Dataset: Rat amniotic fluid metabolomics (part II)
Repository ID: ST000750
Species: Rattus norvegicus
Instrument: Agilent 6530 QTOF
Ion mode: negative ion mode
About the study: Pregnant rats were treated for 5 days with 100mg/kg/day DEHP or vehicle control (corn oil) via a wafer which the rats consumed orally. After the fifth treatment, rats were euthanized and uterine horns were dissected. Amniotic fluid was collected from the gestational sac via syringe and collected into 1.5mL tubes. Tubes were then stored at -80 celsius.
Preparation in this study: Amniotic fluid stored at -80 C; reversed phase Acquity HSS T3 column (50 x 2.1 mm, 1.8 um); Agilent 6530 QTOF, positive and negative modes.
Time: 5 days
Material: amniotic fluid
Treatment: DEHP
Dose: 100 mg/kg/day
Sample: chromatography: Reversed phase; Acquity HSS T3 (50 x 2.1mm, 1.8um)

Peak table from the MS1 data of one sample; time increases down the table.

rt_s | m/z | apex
1590 | 987.631 | 3.0e3
1590 | 159.947 | 2.2e3
1590 | 983.623 | 1.3e3
1590 | 352.918 | 1.2e3
1591 | 987.637 | 2.8e3
1591 | 943.622 | 2.8e3
1591 | 166.923 | 1.4e3
1591 | 256.234 | 1.0e3
1591 | 231.930 | 9.4e2
1591 | 680.576 | 3.6e3
1591 | 197.809 | 2.3e3
1591 | 993.651 | 2.2e3
1591 | 195.811 | 1.6e3
1591 | 690.604 | 1.4e3
1591 | 203.971 | 1.2e3
1591 | 182.900 | 1.2e3
1591 | 929.617 | 9.7e2
1591 | 860.687 | 9.5e2
1592 | 270.849 | 1.1e3
1592 | 289.921 | 1.1e3
1592 | 149.919 | 1.7e3
1592 | 928.628 | 9.9e2
1593 | 269.840 | 1.2e3
1593 | 192.928 | 1.4e3
1594 | 629.492 | 1.4e3
1594 | 115.952 | 1.0e3
1594 | 754.357 | 9.8e2
1595 | 195.850 | 1.4e3
1595 | 190.903 | 1.0e3
1595 | 215.874 | 9.9e2
1596 | 291.785 | 1.4e3
1597 | 259.871 | 1.8e3
1597 | 232.912 | 1.3e3
1598 | 138.892 | 1.3e3
1598 | 289.832 | 1.1e3
1598 | 189.913 | 1.2e3
1599 | 201.883 | 2.6e3
1599 | 246.887 | 1.3e3
1599 | 268.854 | 1.1e3
1600 | 183.856 | 2.5e3
1600 | 956.982 | 1.3e3
1601 | 199.850 | 2.2e3
1602 | 219.837 | 1.2e3
1602 | 184.909 | 1.1e3
1602 | 225.798 | 1.0e3
1602 | 215.872 | 9.5e2
1602 | 222.842 | 1.0e3
1604 | 287.836 | 1.6e3
1604 | 192.927 | 1.3e3
1604 | 268.848 | 1.1e3
1605 | 195.812 | 1.1e3
1605 | 180.972 | 9.7e2
1605 | 293.783 | 1.1e3
1606 | 173.926 | 3.1e3
1606 | 291.788 | 1.2e3
1606 | 246.888 | 1.2e3
1606 | 231.870 | 1.5e3
1607 | 248.961 | 1.2e3
1607 | 202.865 | 9.7e2
1608 | 260.901 | 1.6e3
1608 | 285.878 | 1.5e3
1609 | 245.893 | 1.4e3
1610 | 249.844 | 2.0e3
1612 | 195.850 | 1.1e3
1612 | 190.905 | 9.9e2
1613 | 219.834 | 1.3e3
1613 | 655.506 | 1.2e3
1613 | 271.837 | 1.2e3
1614 | 379.268 | 1.4e3
1614 | 679.507 | 1.1e3
1614 | 378.917 | 1.4e3
1616 | 218.958 | 1.3e3
1616 | 833.676 | 1.2e3
1616 | 202.862 | 9.6e2
1617 | 268.859 | 1.1e3
1617 | 207.920 | 9.4e2
1619 | 285.878 | 1.5e3
1619 | 232.914 | 1.7e3
1619 | 508.873 | 1.0e3
1620 | 209.832 | 1.3e3
1620 | 328.890 | 1.1e3
1620 | 202.865 | 1.0e3
1620 | 225.801 | 9.6e2
1622 | 207.921 | 1.1e3
1622 | 158.892 | 1.1e3
1622 | 859.691 | 2.2e3
1622 | 245.893 | 1.3e3
1622 | 219.836 | 1.1e3
1622 | 174.878 | 9.7e2
1623 | 260.901 | 1.5e3
1623 | 195.812 | 1.1e3
1623 | 845.676 | 2.3e3
1624 | 259.871 | 1.7e3
1624 | 860.695 | 1.3e3
1625 | 195.850 | 1.0e3
1625 | 300.901 | 1.0e3
1626 | 222.841 | 1.3e3
1626 | 189.914 | 1.1e3
1627 | 248.963 | 1.6e3
1628 | 232.909 | 1.2e3
